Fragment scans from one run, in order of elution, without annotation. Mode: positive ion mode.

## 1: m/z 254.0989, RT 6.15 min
strong (>30%): 87.0560 101.0602 157.1221 172.0957 219.1168 237.2251 238.1000 254.0988
medium (5-30%): 85.0985 87.0424 142.9445 174.0880 209.1195 215.0193

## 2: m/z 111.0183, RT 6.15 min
strong (>30%): 79.0164 85.0270 87.0043 88.0229 91.0263 102.0298

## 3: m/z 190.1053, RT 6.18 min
strong (>30%): 87.0423 115.9420 125.9597 130.0847 131.0867 148.9798 163.0959 166.9495 171.1106 175.9763 179.9915 190.1049
medium (5-30%): 149.9519 158.8161

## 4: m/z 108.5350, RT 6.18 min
strong (>30%): 81.0688 87.0034 88.9969 96.0069 98.0115

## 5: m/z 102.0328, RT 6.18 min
strong (>30%): 88.0229
medium (5-30%): 79.0172

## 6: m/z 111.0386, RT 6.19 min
strong (>30%): 86.9998 101.9395

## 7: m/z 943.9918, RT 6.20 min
strong (>30%): 107.0788 169.0652 194.0169 290.9494 342.7245 459.3277 489.0201 520.3315 559.6889 594.3683 655.3181 828.5635 857.4744 943.9944

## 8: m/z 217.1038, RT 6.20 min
strong (>30%): 80.9508 85.0986 146.9608 158.0806 199.0640 217.1007
medium (5-30%): 135.9264 176.9668 197.0078

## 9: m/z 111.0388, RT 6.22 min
strong (>30%): 79.0175 88.0245 96.0109 97.0300 97.9884 109.0316

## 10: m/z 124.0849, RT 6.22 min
strong (>30%): 91.0264 100.0321 102.0339 124.0855

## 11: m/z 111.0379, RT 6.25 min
strong (>30%): 79.0182 88.0225 89.0232 97.0264 98.0040 99.0162 108.9567 109.0190 109.0398

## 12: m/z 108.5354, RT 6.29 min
strong (>30%): 75.0938 90.9466 96.0115 98.0118

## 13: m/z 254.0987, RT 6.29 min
strong (>30%): 97.0655 172.0964 173.0429 186.1129 188.0707 201.8812 214.0205 229.9891 237.2203 239.1459 254.1015
medium (5-30%): 97.1027 179.1338 201.9208

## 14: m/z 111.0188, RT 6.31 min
strong (>30%): 86.9997 88.0207 97.0264 106.0096

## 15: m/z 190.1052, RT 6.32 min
strong (>30%): 87.0424 130.0879 131.0890 151.9719 154.9691 190.1041
medium (5-30%): 131.9462 136.0584 149.0842 166.9521 167.9528 172.1080

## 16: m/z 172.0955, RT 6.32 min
strong (>30%): 88.0263 112.9520 114.0915 115.0789 130.9625 131.9645 136.0723 139.9843 148.9836 149.9788 151.0226 153.9364 169.9839

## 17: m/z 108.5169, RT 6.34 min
strong (>30%): 91.8018 98.0109 98.5109 99.5093 108.5152

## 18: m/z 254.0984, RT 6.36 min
strong (>30%): 87.0442 97.9902 161.0964 172.0956 194.0747 196.8763 212.0127 227.1788 254.1000
medium (5-30%): 136.0073 174.1744 200.9389

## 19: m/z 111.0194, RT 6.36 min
strong (>30%): 79.0155 85.0709 96.0072 97.0252 99.0142 108.9899 111.0165
medium (5-30%): 96.0692 98.0453 100.0196 100.0952 108.1303

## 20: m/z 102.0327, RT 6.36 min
strong (>30%): 79.0168 88.0225 97.0283 100.0335
medium (5-30%): 88.1046

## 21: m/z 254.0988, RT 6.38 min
strong (>30%): 85.1021 125.1367 153.1234 157.0336 172.0968 237.2234 254.0987
medium (5-30%): 135.0446 150.9712 173.1031 181.1616 212.0099 213.0213 219.2050

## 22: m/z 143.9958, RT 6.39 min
strong (>30%): 84.9573 101.0302 115.0725 121.9670 126.1026 143.9939

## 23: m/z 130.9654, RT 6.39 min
strong (>30%): 87.0034 91.0301 97.0087 97.0244 109.0169 111.0188 112.0179 115.0277 116.9718 117.9602 119.0341 120.0285 121.0226 126.9658

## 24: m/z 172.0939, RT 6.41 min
strong (>30%): 109.1021 114.0894 148.9770 154.9617 172.0933
medium (5-30%): 139.9914 162.0340

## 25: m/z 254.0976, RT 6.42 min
strong (>30%): 172.0951
medium (5-30%): 83.0823 86.0584 87.0442 107.0848 133.0858 149.1278 153.0201 173.0989 183.1686 199.1254 232.9714 239.1533 241.1773

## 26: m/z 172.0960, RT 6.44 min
strong (>30%): 88.0785 89.9390 109.9551 116.9697 127.0778 130.9638 148.9725 150.9590 153.9782 155.1002 172.0956
medium (5-30%): 112.0769

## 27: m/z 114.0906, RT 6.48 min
strong (>30%): 114.0903
medium (5-30%): 93.5009

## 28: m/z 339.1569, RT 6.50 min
strong (>30%): 142.9361 339.1564
medium (5-30%): 160.9880 199.0188 202.0762 279.1421 289.2527 297.2663 301.1451 316.1368 319.8381 320.1902 322.1104 337.2405

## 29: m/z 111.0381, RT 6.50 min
strong (>30%): 91.0282 97.0289 99.0063 100.0097 100.0256

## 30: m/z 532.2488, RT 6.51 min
strong (>30%): 121.0991 134.0899 172.0952 226.8045 254.0982 255.0935 255.1208 288.1583 289.8616 391.3478 407.1443 494.0748 529.3423
medium (5-30%): 235.1611

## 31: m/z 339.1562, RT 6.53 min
strong (>30%): 116.1070 154.0967 172.0924 215.0776 297.1190 321.2440 337.2661 339.1545
medium (5-30%): 87.0628 142.9401 171.9516 258.8943 316.1479 320.1582

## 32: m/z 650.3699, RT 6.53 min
strong (>30%): 339.1561
medium (5-30%): 142.9382 231.9803 261.7650 333.1642 337.1092 339.1995 340.1584 357.1658 381.1548 412.2950 428.8051 455.0765 648.4905

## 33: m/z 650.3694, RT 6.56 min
strong (>30%): 195.1009 204.9804 260.2266 311.2047 339.1545 340.1519 355.1302 367.1166 425.3419 647.5240
medium (5-30%): 335.1811 355.1864 449.3653 553.3666

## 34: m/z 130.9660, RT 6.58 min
strong (>30%): 86.0954 86.9404 90.0635 91.0301 97.0068 98.0139 111.0187 112.0159 113.9642

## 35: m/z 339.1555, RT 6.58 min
strong (>30%): 142.9350 144.9337 254.0900 257.9005 281.1887 287.8210 295.2237 299.1442 301.1329 333.2296 337.1143 337.2005 337.2370 339.1528

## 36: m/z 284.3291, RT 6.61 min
strong (>30%): 129.0891 284.3296
medium (5-30%): 89.0588 99.1131 101.0582 121.0947 126.1316 158.1204 179.0912 185.0919 243.1789 245.1359 248.2457 257.9610

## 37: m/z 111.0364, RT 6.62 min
strong (>30%): 88.0020 88.0207 97.0296 99.0103 100.0316 109.0190

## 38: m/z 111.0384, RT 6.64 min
strong (>30%): 79.0164 87.0049 88.0217 89.0363 90.8993 97.0310 98.0119 99.0004 106.0158 111.0355

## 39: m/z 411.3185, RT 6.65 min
strong (>30%): 83.0570 97.1028 112.0727 130.0472 131.0526 147.0762 167.0832 231.9833 244.9368 248.2364 339.1746 393.2498 395.3024 411.3144

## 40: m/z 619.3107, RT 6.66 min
strong (>30%): 619.3100
medium (5-30%): 128.1198 198.8563 227.1341 243.9329 291.2341 308.2415 339.1564 349.1801 499.3587 500.3752 539.4125 595.0175 617.3057

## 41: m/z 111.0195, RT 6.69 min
strong (>30%): 79.0200 87.0016 88.0021 88.0240 91.0055 97.0264 100.0337 109.0149 109.0361

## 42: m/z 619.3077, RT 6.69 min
strong (>30%): 88.8770 227.1791 232.9079 318.9893 323.2320 416.0578 457.6887 539.4219 558.0579 619.3040
medium (5-30%): 145.0989 147.0933 209.1167 539.3527

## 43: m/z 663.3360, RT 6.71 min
strong (>30%): 663.3361
medium (5-30%): 89.0589 124.0838 273.9818 350.1319 379.1977 395.2038 466.9599 505.9753 573.4344 627.8862 647.4031 660.5342 661.4374

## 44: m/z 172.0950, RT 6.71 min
strong (>30%): 87.0424 130.9670 131.0800 148.9751 149.9618 154.0820 154.9667 155.9284
medium (5-30%): 142.9423 159.8953 163.0656

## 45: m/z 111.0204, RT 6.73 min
strong (>30%): 79.0164 87.0016 88.0209 92.9501 97.0284 100.0078 100.0359 106.0322 108.0126 109.0177
medium (5-30%): 88.1140 92.0782

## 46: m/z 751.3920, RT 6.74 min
strong (>30%): 231.0729 235.1552 403.2350 448.1442 449.1758 506.7624 512.8399 522.2194 631.4336 634.7941 654.1172 671.5056 748.4882 751.3896

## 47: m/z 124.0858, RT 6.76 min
strong (>30%): 124.0850
medium (5-30%): 123.9887 124.0342 124.0617

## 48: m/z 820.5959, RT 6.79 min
strong (>30%): 117.0902 177.1070 321.2336 325.2689 499.0945 543.3398 671.8790 817.4797 820.5956
medium (5-30%): 179.1233 318.1732 375.0861 420.9911 475.1663

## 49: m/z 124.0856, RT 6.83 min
strong (>30%): 124.0846
medium (5-30%): 81.0456 82.0221 107.0602 113.1211

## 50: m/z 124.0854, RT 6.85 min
strong (>30%): 124.0869
medium (5-30%): 83.0605 87.9423 107.0848
weak (<5%): 108.9899

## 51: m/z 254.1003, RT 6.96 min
strong (>30%): 172.0974 254.0984
medium (5-30%): 90.1050 109.1000 151.0934 171.9438 173.1424 191.1751 194.0777 217.1907 231.9289 235.2436 236.9389 239.1503

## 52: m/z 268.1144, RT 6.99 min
strong (>30%): 87.0463 95.0859 158.1479 172.0982 173.1110 186.1136 187.1122 231.0668 243.1357 246.1361 249.1613 268.1145
medium (5-30%): 154.0030

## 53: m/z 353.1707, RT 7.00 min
strong (>30%): 107.0952 259.2719 268.2014 313.3301 325.8534 351.2486 353.1682
medium (5-30%): 145.1013 149.1546 309.2754 326.0293 331.2945 337.2298 349.3213

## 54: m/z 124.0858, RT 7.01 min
strong (>30%): 124.0854
medium (5-30%): 92.5232

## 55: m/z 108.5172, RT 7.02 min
strong (>30%): 89.0101 97.5127 98.0134 99.5111 108.5173
medium (5-30%): 79.0147 95.5070 100.5074

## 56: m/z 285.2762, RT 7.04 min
strong (>30%): 109.1125 173.1581 203.8975 227.1251 267.2906 285.2739
medium (5-30%): 93.0690 97.0636 101.0602 123.1091 136.1187 261.8937 266.2516 267.1606

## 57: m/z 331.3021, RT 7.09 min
strong (>30%): 91.0567 97.0441 99.8746 105.0315 109.1000 113.0767 163.0326 187.1424 191.1587 244.1535 275.2402 313.1999 314.2880 331.3000

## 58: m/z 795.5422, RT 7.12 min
strong (>30%): 795.5441
medium (5-30%): 89.0570 123.1180 217.1235 229.1942 241.1684 281.1689 356.1990 510.9601 519.8419 665.4279 701.0874 770.2031 790.1144

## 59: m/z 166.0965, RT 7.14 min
strong (>30%): 124.0864 142.9661 149.0455 149.9497 166.0949
medium (5-30%): 107.0459

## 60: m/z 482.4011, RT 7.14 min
strong (>30%): 177.1094 178.1245 226.9547 239.1281 254.0523 254.0999 283.1674 284.1750 402.1544 436.1189 465.3764 465.4621 480.4027 482.3984

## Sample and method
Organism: Homo sapiens
MS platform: maXis
Material: skin swab, Foot
Method: C18 positive ESI, maXis Q-TOF
Clinical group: healthy
Time: week 0
Treatment: personal products before study
Project: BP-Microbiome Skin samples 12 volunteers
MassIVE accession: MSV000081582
